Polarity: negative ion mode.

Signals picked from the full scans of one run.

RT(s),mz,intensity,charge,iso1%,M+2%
302,183.013,1.4e1,-,-,-
303,103.920,7.1e0,-,-,-
303,160.894,4.1e0,-,-,-
304,505.140,6.1e0,-,-,-
304,134.988,1.2e1,-,-,-
304,620.142,1.1e1,-,-,-
305,146.935,9.0e0,-,-,-
305,163.041,1.5e1,-,-,-
305,579.219,1.0e1,-,-,-
306,102.951,2.1e1,-,-,-
306,617.292,9.1e0,-,-,-
306,117.933,8.1e0,-,-,-
306,394.984,3.0e0,-,-,-
306,455.977,3.0e0,-,-,-
308,367.181,2.2e1,-,-,-
308,222.060,9.1e0,-,-,-
308,189.019,7.1e0,-,-,-
308,825.331,6.1e0,-,-,-
309,115.920,1.8e1,-,-,-
309,823.294,1.3e1,-,-,-
310,514.118,7.1e0,-,-,-
310,115.924,1.6e1,-,-,-
310,811.284,9.8e0,-,-,-
310,100.929,8.1e0,-,-,-
311,145.930,9.1e0,-,-,-
311,695.141,8.1e0,-,-,-
311,105.936,5.1e0,-,-,-
311,439.159,3.1e1,-,-,-
311,183.014,2.0e1,-,-,-
311,178.976,1.1e1,-,-,-
311,617.286,6.1e0,-,-,-
312,678.145,2.9e1,-,-,-
312,434.048,1.6e1,-,-,-
312,283.119,4.1e0,-,-,-
312,206.972,1.2e1,-,-,-
312,115.002,1.1e1,-,-,-
312,101.938,6.1e0,-,-,-
314,665.127,1.0e1,-,-,-
315,146.937,1.4e1,-,-,-
315,103.918,1.2e1,-,-,-
